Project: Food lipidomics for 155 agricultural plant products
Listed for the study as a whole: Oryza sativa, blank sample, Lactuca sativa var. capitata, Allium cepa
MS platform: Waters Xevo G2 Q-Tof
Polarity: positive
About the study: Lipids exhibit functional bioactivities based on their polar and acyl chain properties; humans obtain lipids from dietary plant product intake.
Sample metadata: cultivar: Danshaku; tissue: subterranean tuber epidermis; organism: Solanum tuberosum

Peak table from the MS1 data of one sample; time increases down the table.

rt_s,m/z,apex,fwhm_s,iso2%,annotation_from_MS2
16,852.508,4.8e5,7,16,
16,868.504,9.0e4,7,15,
16,368.089,5.5e4,6,-,
16,560.394,1.5e4,8,-,
16,706.452,1.2e4,8,-,
16,445.745,5.6e3,7,-,
16,265.155,4.2e3,7,-,
16,129.056,1.9e3,8,-,
16,562.403,1.4e3,8,-,
16,251.137,1.2e3,8,-,
18,312.123,5.6e4,9,-,C18H18NO4+
18,398.341,4.4e4,11,6,
18,177.055,7.7e3,9,-,
18,412.321,3.8e3,7,-,
18,136.063,2.7e3,8,-,
18,147.067,1.3e3,8,-,
18,179.035,1.1e3,8,-,
20,314.138,2.3e4,7,-,
20,396.326,4.8e3,7,-,
20,330.133,4.7e3,7,-,
20,626.256,2.9e3,8,-,
24,295.227,2.9e3,4,-,
24,155.108,1.6e3,4,-,
24,277.217,1.0e3,8,-,
25,155.108,2.0e3,11,-,
25,173.119,2.2e3,5,-,
25,348.275,1.2e3,8,-,
25,195.139,1.2e3,6,-,
29,295.228,2.5e3,4,-,
30,289.178,1.3e3,4,-,
31,263.081,1.2e3,1,-,
35,263.079,1.5e3,2,-,
40,225.197,1.5e3,6,-,
43,188.959,1.2e3,4,-,
43,225.200,1.1e3,3,-,
47,268.190,2.2e3,3,-,
47,269.201,1.1e3,3,-,
48,267.186,5.1e3,7,-,
49,227.064,1.2e3,7,-,
50,268.190,2.1e3,1,-,
54,190.958,1.2e3,2,-,
61,452.323,1.2e3,9,-,
68,288.253,1.7e3,7,-,
71,277.217,1.4e3,6,-,
72,275.201,3.6e3,6,-,
72,293.212,2.7e3,7,-,
77,149.025,5.4e3,6,-,
77,209.082,1.2e3,4,-,
77,279.160,1.9e3,6,-,
77,205.088,1.4e3,5,-,
79,518.323,4.5e3,8,-,
80,265.144,1.5e3,5,-,
81,265.148,1.1e3,3,-,
85,518.321,1.4e3,2,-,
88,279.228,2.6e3,6,-,
91,277.217,5.3e4,6,-,
91,295.227,3.3e4,6,-,
91,337.274,5.7e3,7,-,
91,317.210,2.8e3,7,-,
96,521.344,3.3e3,5,-,
96,520.339,1.1e4,6,-,
99,478.294,2.3e3,3,-,
103,295.227,1.1e3,3,-,
103,297.243,1.7e3,5,-,
103,147.932,1.1e3,4,-,
104,279.232,1.2e3,6,-,
105,279.235,1.0e3,2,-,
108,532.361,1.2e3,3,-,
108,488.294,1.5e3,4,-,
109,504.323,1.0e4,4,6,
109,487.297,5.6e3,4,8,
109,545.349,1.9e3,4,-,
109,518.338,1.5e3,4,-,
114,496.340,4.1e3,5,-,
117,147.931,1.1e3,8,-,
118,149.934,1.1e3,1,-,
120,353.268,1.7e4,4,1,
120,261.221,7.8e3,3,-,
121,375.250,4.1e3,4,-,
121,370.294,3.2e3,4,-,
121,335.259,1.4e3,4,-,
125,147.932,1.1e3,3,-,
130,566.378,1.8e5,5,7,
130,352.320,1.5e3,4,-,
131,184.074,1.5e3,3,-,
131,588.365,1.2e3,4,-,
137,263.236,8.7e3,4,-,
137,355.283,7.7e3,4,-,
137,337.272,4.4e3,5,-,
137,245.225,2.8e3,5,-,
137,372.308,2.4e3,6,-,
137,315.251,3.5e4,4,2,
137,377.265,5.1e3,3,-,
137,259.189,3.6e3,4,-,
137,245.227,3.3e3,5,-,
137,241.180,3.1e3,3,-,
142,256.263,2.3e3,4,-,
142,567.387,2.9e3,4,-,
143,580.394,1.4e3,4,-,
143,147.931,1.1e3,6,-,
143,149.930,1.1e3,4,-,
144,385.128,2.0e3,3,107,
144,524.369,2.6e3,5,-,
150,600.416,5.3e3,3,-,
150,353.266,2.3e3,3,-,
150,313.272,2.5e3,2,-,
150,331.283,2.6e3,3,-,
150,282.277,3.2e3,3,-,
151,601.421,3.4e3,2,-,
157,744.581,1.1e3,2,-,
159,282.222,2.0e3,3,-,
160,190.958,1.1e3,3,-,
161,716.492,1.3e3,3,-,
162,601.420,1.1e3,4,-,
163,611.356,2.0e3,2,-,
163,600.416,1.4e3,3,-,
164,188.957,1.2e3,3,-,
167,284.296,1.2e3,2,-,
171,228.195,2.0e3,3,-,
172,284.294,3.0e3,4,-,
173,566.377,1.1e3,4,-,
174,589.409,6.2e3,3,-,
176,310.310,3.9e3,3,-,
177,359.312,1.3e3,2,-,
184,585.428,1.2e3,4,-,
185,571.399,1.4e3,3,-,
186,369.351,3.7e3,4,-,
186,584.424,1.1e3,5,-,
186,413.266,4.2e3,8,-,
186,478.347,1.1e3,7,-,
188,391.282,1.8e5,5,2,
188,149.024,4.6e4,5,-,
188,279.158,2.6e4,7,2,C16H23O4+
188,167.034,2.6e4,5,-,
188,209.081,8.8e3,7,-,
188,450.354,6.6e3,7,-,
188,798.581,4.8e3,3,-,
188,191.071,4.8e3,6,-,
188,436.339,4.2e3,7,-,
188,261.147,2.9e3,5,-,
188,429.240,2.3e3,5,-,
188,422.328,1.7e3,3,-,
188,451.364,1.3e3,8,-,
191,395.366,1.9e4,5,3,
191,592.452,1.0e4,6,-,
191,371.314,2.6e3,6,-,
191,505.385,1.6e3,5,-,
192,597.411,2.6e3,6,-,
192,1171.848,1.4e3,5,-,
193,872.524,1.6e3,3,-,
194,595.474,1.4e3,2,-,
194,855.494,1.0e3,3,-,
195,617.437,5.5e3,5,-,
195,429.371,1.4e3,3,-,
198,395.366,7.2e3,3,6,
198,597.411,3.2e3,4,25,
198,593.449,2.3e3,2,-,
198,1171.837,1.4e3,2,52,
198,635.454,1.3e3,2,-,
198,592.455,5.7e3,4,18,
198,312.321,1.3e3,3,-,
198,255.211,1.1e3,3,-,
199,580.432,1.1e3,4,-,
200,409.383,2.0e3,4,-,
200,606.468,1.1e3,6,-,
201,338.341,8.1e4,3,3,
201,339.343,2.0e4,5,2,
201,675.674,9.4e3,3,-,
201,360.324,1.6e3,3,-,
201,519.401,1.3e3,2,-,
201,321.313,3.1e3,4,-,
201,677.685,1.1e3,3,-,
203,397.382,2.5e4,4,7,
203,594.472,1.4e4,4,7,
203,1175.863,1.9e3,4,-,
204,874.533,4.8e3,4,-,
204,597.487,3.3e3,4,-,
204,858.519,2.8e3,5,-,
209,569.425,4.1e3,3,-,
209,568.426,8.2e3,3,9,
209,551.423,1.7e3,3,-,
210,419.314,1.2e4,5,-,C26H43O4+
211,959.564,4.7e3,6,-,
211,752.510,1.0e3,6,-,
212,954.611,5.2e4,4,17,
212,850.540,2.8e4,6,-,
212,833.514,2.7e4,6,-,
212,573.485,2.5e4,6,-,
212,835.524,4.0e3,6,-,
212,533.421,1.9e3,6,-,
212,575.500,1.7e3,6,-,
212,177.054,1.4e3,7,-,
212,855.500,1.1e3,6,11,
214,1118.679,2.3e3,6,-,
214,646.474,1.9e3,6,-,
216,681.432,2.0e3,5,-,
217,778.535,1.4e5,7,-,C44H76NO8P [M+H]+
218,736.488,2.2e4,4,11,PE 36:6; C41H70NO8P [M+H]+
218,728.519,6.5e3,7,-,
218,740.516,4.3e3,7,-,
218,762.522,2.2e3,4,29,
220,766.532,2.7e3,9,-,
222,956.627,6.9e4,5,-,
222,852.558,2.3e4,5,-,
222,575.501,2.2e4,5,-,
222,754.534,8.8e3,13,9,
222,961.579,5.1e3,5,-,
222,340.357,3.7e3,5,-,
222,616.502,1.2e3,9,-,
223,835.528,2.4e4,5,-,
223,754.538,1.0e4,13,-,
223,755.534,4.4e3,11,-,
223,429.370,3.7e3,11,-,
225,695.459,1.9e3,7,-,
227,792.559,5.9e4,10,-,
227,696.539,4.3e4,8,-,C40H74NO8+
227,715.551,3.7e4,9,-,
227,795.567,1.6e3,11,-,
227,806.566,1.2e3,9,-,
229,780.551,4.2e5,7,-,C44H78NO8P [M+H]+
229,738.504,8.7e4,6,-,PE 36:5; C41H72NO8P [M+H]+
229,783.562,1.3e4,7,-,
229,742.536,1.2e4,9,-,C41H77NO8P+
229,427.375,4.6e3,9,-,
229,1560.100,3.4e3,7,-,
229,764.541,3.1e3,6,-,
229,747.517,2.4e3,6,-,
229,839.606,2.3e3,9,-,
229,428.383,1.3e3,7,-,
231,932.630,2.2e4,5,-,
231,730.534,7.5e3,9,-,
231,878.574,2.5e3,8,-,
233,447.347,1.8e4,5,-,
233,768.549,4.9e3,6,-,
234,958.644,4.3e4,6,-,
234,963.601,6.6e3,6,-,
234,961.651,2.5e3,6,-,
236,710.473,1.1e3,16,-,
237,551.498,3.9e3,9,-,
237,1536.085,1.3e3,5,-,
239,756.551,3.8e5,9,14,C42H78NO8P [M+H]+
239,714.505,7.7e4,7,-,PE 34:3; C39H72NO8P [M+H]+
239,794.576,7.5e4,7,-,
239,1513.101,3.9e3,7,-,
239,814.606,3.2e3,9,-,
239,797.585,2.0e3,9,-,
241,782.567,3.9e5,9,14,
241,740.521,9.6e4,7,-,PE 36:4; C41H74NO8P [M+H]+
241,1496.063,7.0e3,7,-,
241,1539.121,4.5e3,7,-,
241,1564.131,4.3e3,9,-,
241,840.622,4.2e3,10,-,
243,744.554,7.8e3,10,-,
245,936.649,5.7e3,7,-,
245,939.601,4.2e3,4,-,
246,461.364,3.0e3,12,-,
246,732.552,2.6e3,16,-,
248,808.589,1.6e3,8,-,
248,743.578,1.1e3,3,-,
248,788.542,1.0e3,9,-,
249,770.569,1.1e4,7,-,C43H81NO8P+
249,411.362,8.3e3,5,-,
251,758.858,1.2e3,9,-,
253,758.567,4.9e5,10,13,PC 34:2; C42H80NO8P [M+H]+
253,716.520,1.2e5,7,-,PE 34:2; C39H74NO8P [M+H]+
253,796.591,4.7e4,7,-,
253,960.662,1.5e4,7,18,
253,1475.084,9.8e3,7,-,
253,1516.135,6.0e3,9,45,
253,816.620,5.5e3,10,-,
253,619.524,1.4e3,14,-,
255,965.617,1.3e3,10,-,
257,413.377,1.5e4,4,-,
258,630.508,3.1e4,5,-,DG 36:6; C39H64O5 [M+NH4]+
258,635.469,2.1e3,7,-,
258,712.492,1.3e3,34,-,
258,778.547,1.1e3,14,-,
259,475.377,4.3e3,8,-,
259,613.483,3.8e3,8,-,
259,672.549,1.9e3,5,-,
259,814.558,1.9e3,11,-,
262,742.536,1.5e4,8,9,PE 36:3; C41H76NO8P [M+H]+
262,595.473,1.5e3,8,-,
262,842.637,1.4e3,8,-,
264,784.582,9.1e4,11,14,
264,772.585,1.6e4,8,11,C43H83NO8P+
264,730.533,2.7e3,9,19,
264,810.601,2.3e3,10,-,
265,734.568,3.1e3,7,-,
265,735.589,1.2e3,7,-,
266,962.677,2.1e4,5,19,
266,967.628,7.7e3,5,16,
269,606.509,1.1e3,4,-,
270,761.583,7.0e3,10,7,
271,603.496,1.1e3,5,-,
272,489.392,5.3e4,5,6,C31H53O4+
272,817.577,2.7e3,9,-,
272,177.056,1.5e3,5,-,
272,977.767,1.1e3,5,-,
273,632.522,6.0e4,7,10,DG 36:5; C39H66O5 [M+NH4]+
273,638.485,2.6e3,6,-,
273,195.066,1.7e3,7,-,
275,615.495,7.4e3,9,13,
275,798.599,3.8e3,9,-,
275,660.554,3.0e3,7,-,
275,601.485,2.9e3,16,-,
275,616.495,2.9e3,11,-,
275,646.538,2.9e3,9,8,
277,744.550,2.9e4,9,-,
277,674.567,2.6e3,9,-,
278,540.535,2.1e3,6,-,
278,844.651,2.0e3,6,-,
278,598.490,1.7e3,7,-,
279,786.597,1.1e5,10,15,C44H85NO8P+
281,489.392,2.7e4,6,-,C31H53O4+
281,537.533,1.6e4,6,4,
281,595.587,2.2e3,6,-,
281,596.594,1.5e3,6,-,
281,177.056,1.4e3,6,-,
281,506.419,1.3e3,6,-,
281,548.460,1.2e3,7,-,
282,407.423,1.5e3,4,-,
282,757.553,1.3e3,15,-,
284,690.500,1.1e3,27,-,
284,530.490,1.2e3,3,-,
287,503.409,1.0e4,6,5,
287,650.571,2.1e3,7,-,
287,613.475,2.1e3,7,-,
288,608.523,1.7e4,6,7,
288,770.562,3.4e3,8,-,
288,591.495,2.5e3,9,-,
288,650.563,1.7e3,8,-,
288,622.541,1.4e3,7,-,
288,779.545,1.2e3,7,-,
289,800.616,3.6e3,8,-,
289,770.571,2.6e3,6,-,
289,690.509,1.3e3,7,-,
290,617.510,3.6e3,9,-,
290,648.551,1.6e3,8,-,
290,816.641,1.5e3,7,-,
291,634.537,3.0e4,6,10,
291,812.613,5.4e3,11,-,
291,676.582,2.9e3,7,-,
291,573.491,2.5e3,7,-,
292,618.513,2.6e3,8,-,
292,573.482,2.3e3,6,-,
292,762.594,1.3e3,11,18,
294,1194.825,1.1e3,6,-,
294,610.186,1.1e3,5,-,
295,599.500,3.2e3,7,-,
295,603.495,8.5e3,5,10,
295,503.407,6.5e3,5,8,
295,638.533,3.3e3,5,-,
295,782.565,1.9e3,14,-,
295,714.512,1.5e3,2,-,
295,666.561,1.1e3,5,-,
296,643.487,2.0e3,5,-,
296,639.530,2.3e3,5,-,
296,654.530,1.3e3,3,-,
297,179.070,2.4e3,4,-,
297,756.553,1.7e3,4,-,
297,690.501,1.4e3,22,-,
299,788.610,3.4e3,9,-,
299,632.570,1.4e3,5,-,
299,544.506,4.2e4,5,10,C36H66NO2+
299,602.559,5.3e3,5,-,
299,574.516,4.6e3,4,-,
299,603.573,4.2e3,5,-,
299,844.602,1.8e3,9,-,
299,163.076,1.4e3,5,-,
299,1088.002,1.4e3,2,-,
300,589.565,1.3e3,6,-,
300,631.575,1.8e3,4,-,
302,517.423,1.6e4,4,6,C33H57O4+
302,830.658,1.5e3,5,-,
302,391.283,1.4e3,38,-,
302,760.569,1.2e3,6,-,
303,787.590,2.3e3,8,-,
304,663.450,3.5e4,5,12,Tris(2;4-di-tert-butylphenyl)phosphate; C42H63O4P [M+H]+
304,610.538,1.9e4,5,4,DG 34:2; C37H68O5 [M+NH4]+
304,772.580,8.1e3,6,-,
304,680.477,7.1e3,5,14,
304,721.501,6.6e3,5,-,
304,722.513,6.1e3,6,7,
304,652.580,2.5e3,8,12,
304,638.569,2.1e3,8,-,
304,708.510,1.4e3,7,-,
304,796.561,1.1e3,7,-,
305,615.492,2.9e3,5,-,
305,313.277,1.4e3,8,-,
306,774.566,1.3e3,3,-,
307,624.544,1.5e3,7,-,
307,575.498,5.5e3,6,14,
308,575.503,6.9e3,7,12,
308,601.483,1.7e3,5,-,
308,637.540,1.1e3,3,-,
308,623.618,2.2e3,3,-,
308,826.656,1.3e3,4,-,
309,565.564,1.6e4,5,9,
309,624.635,2.1e3,5,-,
